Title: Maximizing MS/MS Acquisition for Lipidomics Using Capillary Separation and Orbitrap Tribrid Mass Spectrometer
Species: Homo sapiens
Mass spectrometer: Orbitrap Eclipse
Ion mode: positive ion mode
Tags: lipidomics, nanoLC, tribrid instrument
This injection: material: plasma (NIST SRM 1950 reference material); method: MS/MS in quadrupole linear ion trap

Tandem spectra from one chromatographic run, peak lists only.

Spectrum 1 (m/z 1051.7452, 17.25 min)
86.050 12
104.138 99
105.076 31
106.129 11
184.054 100
185.110 38
186.043 29
507.407 13
508.398 18
524.411 28
525.363 47
526.428 63
527.395 52
528.422 27

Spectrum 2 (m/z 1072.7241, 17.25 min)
86.080 11
104.135 100
105.080 22
106.061 4
146.932 11
342.281 4
487.285 43
488.280 87
489.331 71
490.311 30
546.389 19
547.379 34
548.364 30
549.373 18

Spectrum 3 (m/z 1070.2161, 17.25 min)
86.025 6
86.984 3
104.112 100
146.896 7
341.087 6
342.235 9
487.225 60
488.329 58
489.235 25
546.178 7
546.491 15
547.363 24
548.450 4

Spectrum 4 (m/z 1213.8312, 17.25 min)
86.059 5
104.107 13
184.085 100
506.381 5
524.370 18
690.560 11

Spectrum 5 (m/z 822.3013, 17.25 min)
81.084 89
86.073 46
94.965 100
123.115 33
170.982 27
184.099 85
202.088 35
216.193 32
290.130 26
328.259 31
487.296 62
491.333 48
642.421 33
762.940 30

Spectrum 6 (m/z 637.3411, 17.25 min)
165.001 10
184.040 36
185.034 8
241.041 6
297.210 11
337.104 4
353.226 61
393.073 5
525.257 38
581.284 100

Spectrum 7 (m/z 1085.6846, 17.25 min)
85.986 11
104.091 100
162.985 4
503.232 74
503.782 5
525.318 4
562.185 26
562.552 25

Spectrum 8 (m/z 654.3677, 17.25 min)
353.209 21
525.288 12
530.343 10
581.283 65
581.846 4
637.369 100

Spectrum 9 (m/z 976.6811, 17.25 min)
86.006 11
100.985 7
104.138 80
184.022 23
325.063 11
391.149 7
478.281 10
487.344 94
546.345 100
547.457 7
547.772 9
558.292 8
675.649 9
793.615 11

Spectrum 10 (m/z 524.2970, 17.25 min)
86.097 8
87.045 27
97.882 4
100.017 4
105.970 78
125.969 12
181.830 3
199.136 3
240.177 5
258.115 64
311.321 3
341.358 100
447.366 29
506.394 18

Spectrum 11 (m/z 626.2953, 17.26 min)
86.101 11
89.015 22
133.099 18
223.066 12
225.023 13
239.028 14
283.194 9
284.092 61
298.053 9
315.984 23
487.285 11
526.326 100
555.230 14
582.388 76

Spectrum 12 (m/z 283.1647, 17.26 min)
54.971 15
56.931 12
68.981 10
71.052 7
80.953 7
83.095 9
85.092 4
87.992 37
97.057 8
109.134 4
111.111 5
121.146 5
142.100 100
265.177 4

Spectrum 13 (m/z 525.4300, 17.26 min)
86.893 6
104.918 100
183.910 26
258.225 7
259.212 3
448.420 4
507.519 34

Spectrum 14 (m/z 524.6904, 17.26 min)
86.961 9
183.924 100
258.236 30
447.429 14
506.495 95

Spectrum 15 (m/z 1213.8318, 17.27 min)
85.927 9
104.136 20
184.009 100
185.066 6
487.410 7
506.369 3
524.361 15
525.417 3
546.324 8
690.503 3
691.423 11

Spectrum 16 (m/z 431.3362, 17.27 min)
56.944 26
74.979 27
81.082 12
83.030 13
95.102 19
97.129 16
109.106 12
121.154 12
131.030 13
135.120 15
247.198 14
265.204 26
339.271 100
413.386 15

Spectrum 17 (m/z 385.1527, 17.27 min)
72.974 19
91.045 26
149.018 31
166.973 21
221.064 27
223.071 49
224.994 63
226.001 28
227.064 100
239.209 20
241.087 49
300.979 30
327.247 34
331.131 26

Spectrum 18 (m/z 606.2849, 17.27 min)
102.099 35
104.125 86
221.088 46
225.049 81
238.996 51
263.012 37
268.005 79
269.057 53
322.068 96
322.980 100
461.328 61
488.372 52
536.331 41
589.325 32

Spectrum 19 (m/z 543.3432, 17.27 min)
83.030 5
86.032 15
104.126 92
146.864 14
148.956 9
338.309 6
341.232 8
483.231 9
484.206 100
487.259 13
506.424 7
507.256 5
513.757 6
525.321 43

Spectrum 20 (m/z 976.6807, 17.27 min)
104.076 57
149.062 11
184.048 11
448.285 17
465.321 100
487.368 25
487.775 18
488.224 32
489.095 12
546.440 29
547.344 40
547.868 12
548.481 24
614.262 10

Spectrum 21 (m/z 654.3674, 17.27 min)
146.950 4
184.078 12
270.235 9
340.146 6
353.942 5
485.100 13
524.388 5
526.216 14
531.365 8
581.359 13
582.329 73
584.376 5
637.576 4
638.385 100

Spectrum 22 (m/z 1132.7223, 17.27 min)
146.866 6
274.035 4
357.212 4
487.305 97
487.810 21
488.207 8
492.322 3
525.509 5
546.278 100
546.623 37
699.398 4
808.426 4
841.568 6
1069.234 5

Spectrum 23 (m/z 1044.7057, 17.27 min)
104.101 100
184.093 82
414.244 16
461.032 14
486.846 14
487.245 19
521.407 27
524.326 30
525.512 43
546.414 22
553.373 13
613.054 12
747.295 26
1019.601 12

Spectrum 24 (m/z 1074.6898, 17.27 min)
104.057 100
183.991 97
198.146 14
487.291 22
488.499 24
492.375 47
507.302 13
524.462 30
525.321 26
546.486 20
550.406 18
551.629 15
552.435 41
1037.868 17

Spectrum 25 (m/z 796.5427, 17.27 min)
86.105 6
104.093 59
146.972 3
184.047 30
341.317 3
465.219 49
487.335 100
546.414 59

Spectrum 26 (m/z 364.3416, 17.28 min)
56.968 20
71.098 5
81.068 13
81.962 5
92.964 5
111.098 6
121.142 5
133.062 9
148.969 12
149.892 7
151.059 100
250.987 10
307.148 4
308.039 14

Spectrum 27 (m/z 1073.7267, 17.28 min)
85.997 8
181.049 3
184.076 100
341.328 4
465.213 4
487.076 6
491.551 4
506.453 21
524.387 72
532.402 15
546.389 6
550.394 67
564.336 4

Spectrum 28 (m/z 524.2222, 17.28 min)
87.923 6
104.032 3
184.025 98
185.028 100
258.206 10
259.231 5
448.398 6
507.508 64

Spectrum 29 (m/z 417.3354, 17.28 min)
57.077 23
69.043 37
82.990 18
85.061 22
109.088 15
119.038 76
120.163 47
121.164 18
123.160 12
149.019 100
315.237 16
339.214 14
361.161 99
399.262 32

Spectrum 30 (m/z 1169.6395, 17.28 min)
104.092 40
183.908 11
225.946 11
266.326 8
412.052 8
447.090 8
465.255 16
487.326 100
488.261 27
513.440 14
517.869 7
546.369 19
687.943 12
995.647 8

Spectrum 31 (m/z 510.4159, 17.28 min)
85.976 6
86.935 5
89.073 4
102.075 3
104.056 74
123.038 4
184.042 100
394.225 9
450.344 21
457.413 5
475.447 6
492.402 27

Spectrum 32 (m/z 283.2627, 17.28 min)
54.941 22
57.007 13
68.964 9
71.050 6
81.107 7
82.981 9
84.003 5
88.122 55
89.077 22
95.056 5
97.073 7
142.075 95
143.070 100
266.173 5

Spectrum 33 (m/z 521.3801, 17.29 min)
81.042 3
86.074 7
104.113 60
123.092 4
158.972 4
161.060 4
184.131 100
185.062 31
384.316 4
485.325 6
503.433 22
521.382 71

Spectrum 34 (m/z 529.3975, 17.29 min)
86.105 5
184.057 100
346.373 3
511.425 19

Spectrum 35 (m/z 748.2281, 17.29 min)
81.056 5
98.066 9
112.146 9
126.128 13
135.121 5
140.136 17
154.094 16
168.150 12
207.214 4
224.164 100
226.250 47
234.201 18
252.242 17
270.184 70

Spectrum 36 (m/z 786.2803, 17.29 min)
81.082 9
95.061 16
109.125 10
126.082 7
140.066 9
154.162 8
168.175 7
184.062 28
224.187 40
226.206 15
234.143 10
270.199 24
290.246 21
308.264 100

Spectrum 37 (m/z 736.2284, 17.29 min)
86.102 7
140.107 3
184.039 13
490.039 6
553.430 100
677.449 33

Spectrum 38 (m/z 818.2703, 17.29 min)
81.018 12
95.022 21
109.125 24
123.015 13
184.071 12
233.176 11
276.172 10
278.314 20
279.247 16
294.351 100
296.224 82
304.143 22
322.068 49
818.271 11

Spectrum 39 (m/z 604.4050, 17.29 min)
83.074 3
104.090 24
111.148 5
129.003 4
185.117 25
202.994 12
313.235 30
331.158 13
441.383 100
455.400 5
487.399 36
546.407 36
586.268 3

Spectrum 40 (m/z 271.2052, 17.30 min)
56.963 12
95.091 7
109.129 7
141.999 8
147.080 15
169.055 8
173.038 7
187.105 7
197.098 8
211.124 8
215.129 13
229.109 12
253.126 12
271.207 100

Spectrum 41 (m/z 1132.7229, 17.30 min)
104.108 70
105.095 20
306.261 20
487.362 100
488.213 34
529.439 23
546.147 21
546.522 31
547.183 25
596.173 22
624.233 24
659.701 35
792.195 24
848.487 26

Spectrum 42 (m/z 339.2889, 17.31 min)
54.998 27
56.986 55
66.994 23
69.055 46
81.059 31
83.056 49
84.053 26
95.079 47
97.045 24
102.109 47
121.027 22
135.139 25
283.299 92
284.190 100

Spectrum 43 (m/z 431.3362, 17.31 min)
56.947 4
68.983 5
75.005 5
111.027 3
119.080 100
129.108 5
135.053 35
281.138 4
340.352 11
414.312 4

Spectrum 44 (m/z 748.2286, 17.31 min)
112.073 16
126.080 19
140.064 18
154.017 17
168.085 15
224.169 95
225.203 100
226.148 40
227.232 47
234.103 22
235.171 15
253.180 18
270.240 50
271.208 77

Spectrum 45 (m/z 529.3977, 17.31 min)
104.106 83
105.064 21
184.070 100
185.017 28
347.344 3
471.386 8
512.419 28

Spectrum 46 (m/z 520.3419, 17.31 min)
88.121 3
159.032 7
160.020 3
184.059 100
383.338 7
502.396 14

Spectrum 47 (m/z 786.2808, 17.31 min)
81.116 14
95.042 18
109.111 19
123.142 9
184.077 40
224.203 15
225.174 20
226.124 10
270.225 8
271.205 9
290.351 18
291.280 27
308.267 59
309.309 100

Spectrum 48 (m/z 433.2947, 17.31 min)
56.945 30
71.031 48
81.035 11
119.105 100
120.081 44
123.112 15
129.029 9
135.057 30
136.060 15
141.074 37
148.971 54
341.302 9
377.144 12
415.188 9

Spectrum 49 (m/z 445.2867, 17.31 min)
70.976 12
72.997 26
90.993 17
139.134 16
149.024 21
167.014 16
185.080 25
186.127 17
203.107 100
204.107 53
334.763 10
340.999 14
358.933 89
389.217 97

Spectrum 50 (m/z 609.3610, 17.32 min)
104.134 34
151.122 11
184.065 100
185.065 31
220.998 7
225.168 7
239.109 10
353.109 11
441.409 11
463.305 64
479.259 10
507.308 7
553.428 8
563.366 7

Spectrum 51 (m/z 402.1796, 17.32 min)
98.970 71
100.035 24
149.029 26
171.131 31
221.039 44
222.118 43
225.060 78
226.002 100
239.084 48
240.038 58
295.057 27
296.162 90
300.094 37
314.012 25

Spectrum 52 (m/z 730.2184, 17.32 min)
95.068 14
109.129 15
112.077 16
126.129 14
139.979 19
154.028 22
168.123 17
184.058 44
224.206 100
226.131 20
234.160 30
252.173 16
270.128 30
547.413 22

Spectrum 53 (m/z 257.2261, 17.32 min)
56.984 97
69.050 37
81.088 47
88.061 34
95.044 52
105.092 31
109.104 36
131.044 30
133.114 37
145.054 33
147.105 34
173.151 48
187.171 31
201.117 100

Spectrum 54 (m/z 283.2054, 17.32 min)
54.919 14
57.038 13
69.026 10
71.014 6
81.115 6
83.099 8
88.050 35
95.070 7
97.076 10
111.116 5
121.127 7
135.166 5
142.087 100
265.166 6

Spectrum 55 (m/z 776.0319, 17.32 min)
184.113 32
280.250 40
384.729 53
426.882 44
468.817 78
483.831 43
510.830 100
514.847 48
526.823 21
542.959 70
552.897 28
578.895 52
605.990 43
716.024 62

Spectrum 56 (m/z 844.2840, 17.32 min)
184.077 8
556.830 8
569.886 7
683.174 7
711.278 7
712.344 14
713.060 18
713.437 7
769.231 9
770.189 13
770.756 8
771.251 100
785.380 9
827.276 16

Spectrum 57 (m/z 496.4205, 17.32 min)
86.117 6
104.131 68
184.096 100
313.296 4
478.359 16

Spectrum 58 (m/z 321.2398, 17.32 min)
56.977 74
69.011 71
80.997 46
83.051 50
95.079 66
97.098 30
99.030 88
111.042 36
121.146 46
123.036 47
137.086 32
149.053 65
265.118 100
303.275 59

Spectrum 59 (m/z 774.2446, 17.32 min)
148.935 17
168.046 18
184.036 29
225.137 18
239.181 30
252.253 100
253.150 20
278.271 50
296.205 31
299.031 17
466.873 21
508.860 24
541.110 21
774.249 18

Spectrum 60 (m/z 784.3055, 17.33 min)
83.063 6
95.078 26
97.124 11
109.121 14
123.130 7
169.194 7
183.163 8
184.058 30
197.190 9
267.213 65
280.177 8
292.292 9
306.247 75
310.335 100

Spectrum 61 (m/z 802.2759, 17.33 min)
95.111 10
263.270 4
264.230 7
280.239 62
281.243 100
306.294 19
307.268 32
785.275 4

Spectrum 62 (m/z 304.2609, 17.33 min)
54.944 7
56.972 11
69.024 63
99.108 8
111.143 100
113.075 20
117.094 11
133.087 12
144.996 8
147.098 8
159.154 13
173.173 9
187.220 9
231.059 7

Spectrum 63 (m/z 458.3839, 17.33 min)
71.007 4
83.015 4
109.099 25
127.107 100
133.101 5
165.090 3
174.119 5
181.106 4
195.139 5
203.093 8
308.359 35
315.224 4
367.186 5
402.221 6

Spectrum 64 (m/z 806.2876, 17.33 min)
81.087 31
83.003 36
95.075 36
109.121 32
111.079 16
182.117 12
184.156 40
266.289 73
292.282 100
310.256 17
490.031 50
533.935 27
770.367 30
788.367 74

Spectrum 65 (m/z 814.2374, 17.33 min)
111.121 19
125.039 27
128.975 25
184.088 43
201.098 67
228.108 21
313.232 22
328.164 32
428.267 28
528.460 20
571.986 59
640.160 24
712.145 100
740.317 21

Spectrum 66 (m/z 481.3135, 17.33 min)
56.942 11
85.074 7
89.006 30
132.996 27
169.031 16
177.001 10
184.035 50
283.198 30
314.193 9
341.252 100
421.183 7
422.319 88
447.346 9
464.275 11

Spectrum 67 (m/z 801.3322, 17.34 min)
95.120 7
111.092 4
123.010 5
183.948 17
197.113 6
201.080 14
267.298 83
278.341 5
310.303 100
311.059 5
323.112 8
343.237 34
401.213 4
449.324 4

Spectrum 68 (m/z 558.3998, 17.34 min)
66.973 12
85.062 6
95.052 8
113.066 11
123.072 3
186.970 4
299.134 47
411.358 100
425.321 4

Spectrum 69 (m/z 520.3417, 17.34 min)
86.045 5
88.097 3
104.059 59
105.111 18
158.959 4
161.057 3
184.035 100
184.988 26
467.461 3
485.330 7
503.453 17

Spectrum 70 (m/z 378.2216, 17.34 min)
56.968 6
102.121 10
105.031 100
123.112 4
129.051 4
135.034 4
179.959 4
194.097 10
196.093 14
266.160 5
300.169 32
321.215 14
322.280 52
336.184 12

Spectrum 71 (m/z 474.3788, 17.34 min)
60.000 9
81.067 9
95.031 20
102.072 8
119.056 18
123.051 9
159.023 12
203.109 18
215.074 41
260.075 9
299.243 44
397.285 8
439.388 100
456.402 11

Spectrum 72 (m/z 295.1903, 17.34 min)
56.921 7
73.012 19
91.015 22
225.136 100
227.043 17
239.113 4

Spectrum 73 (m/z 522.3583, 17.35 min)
86.095 5
104.071 75
105.106 18
184.019 100
185.047 29
365.229 14
381.304 6
403.331 12
463.347 73
505.418 20

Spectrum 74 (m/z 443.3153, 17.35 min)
56.907 5
101.065 6
149.027 5
167.071 4
203.093 4
220.999 13
239.059 16
245.196 65
299.091 5
313.193 51
369.247 100
387.286 12
425.297 10

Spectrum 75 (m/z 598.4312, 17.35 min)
123.079 16
283.275 9
327.129 3
340.352 100
366.303 6
527.404 4

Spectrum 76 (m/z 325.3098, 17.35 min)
54.995 46
56.907 74
67.004 46
69.031 92
71.066 40
80.984 72
83.093 100
85.019 36
97.037 77
109.103 58
111.147 37
123.084 43
137.137 37
307.286 62

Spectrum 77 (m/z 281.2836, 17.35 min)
54.983 41
56.985 58
67.002 31
69.092 74
71.022 37
81.099 74
85.070 26
95.050 100
97.064 48
109.126 99
123.137 47
150.938 23
264.951 25
267.052 42

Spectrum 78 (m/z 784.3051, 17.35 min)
85.014 8
86.089 9
97.079 14
104.122 9
109.091 8
123.157 8
184.006 100
185.072 18
267.266 20
268.202 35
306.333 31
307.321 53
310.258 34
311.237 45

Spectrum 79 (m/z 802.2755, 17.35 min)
80.983 11
95.130 19
109.062 12
154.032 11
182.077 8
184.086 12
264.213 10
265.241 13
280.270 30
281.318 40
282.304 36
290.251 41
307.148 14
308.251 100

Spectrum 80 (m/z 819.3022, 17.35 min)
81.028 16
83.055 19
97.056 17
99.078 34
104.133 15
126.088 15
128.066 16
184.154 57
185.976 17
187.044 15
280.286 100
307.209 27
325.278 14
802.316 19

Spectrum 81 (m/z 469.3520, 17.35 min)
56.910 71
74.999 92
81.056 20
83.073 27
87.015 46
95.081 35
102.081 34
123.103 21
128.957 28
131.103 100
132.119 25
202.000 18
375.401 20
417.414 37

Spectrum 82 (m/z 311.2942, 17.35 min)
57.016 27
68.909 14
71.061 12
73.059 32
83.091 12
85.037 14
91.022 21
95.068 14
109.050 12
221.108 86
225.029 47
239.052 100
255.095 13
293.226 13

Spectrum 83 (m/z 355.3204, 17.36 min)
56.965 100
67.006 16
73.001 44
81.073 28
83.042 11
85.077 18
91.004 39
95.062 29
97.103 10
109.121 27
127.114 36
137.127 10
155.106 26
284.999 62

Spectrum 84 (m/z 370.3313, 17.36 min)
106.032 21
123.133 28
143.057 19
148.978 57
150.006 27
167.045 50
168.006 35
202.036 30
216.111 17
246.186 25
281.984 15
300.028 67
308.309 100
314.143 19

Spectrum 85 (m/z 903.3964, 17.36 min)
100.099 100
102.010 82
103.931 24
136.075 29
183.965 36
281.197 23
388.891 23
487.244 34
497.860 24
556.142 27
585.734 23
654.442 23
714.135 25
775.154 20

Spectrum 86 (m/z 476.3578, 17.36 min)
148.967 67
166.968 59
221.124 67
221.911 41
224.973 86
226.017 73
239.021 84
240.031 84
295.049 40
296.216 65
299.054 64
300.037 100
370.111 96
382.219 75

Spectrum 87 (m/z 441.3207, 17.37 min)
56.963 8
95.116 8
99.037 7
102.121 12
111.094 10
159.060 12
160.080 7
216.126 11
266.270 6
330.190 16
335.212 9
382.285 21
385.209 18
386.204 100

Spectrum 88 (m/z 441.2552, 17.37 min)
56.978 6
69.024 4
83.025 5
95.025 6
97.059 5
99.063 11
109.081 6
111.035 7
159.024 15
265.267 5
329.177 18
341.384 5
381.313 14
385.172 100

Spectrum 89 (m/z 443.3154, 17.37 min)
56.975 7
139.145 12
185.102 25
203.085 100
370.282 6

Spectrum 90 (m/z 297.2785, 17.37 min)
54.920 21
56.966 34
69.012 22
70.985 18
72.980 23
80.984 23
83.005 21
91.082 20
95.040 18
97.094 18
133.059 20
225.032 35
226.033 17
227.066 100

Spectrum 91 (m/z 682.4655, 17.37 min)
184.079 100
487.327 10
546.320 6
578.264 3
622.448 3
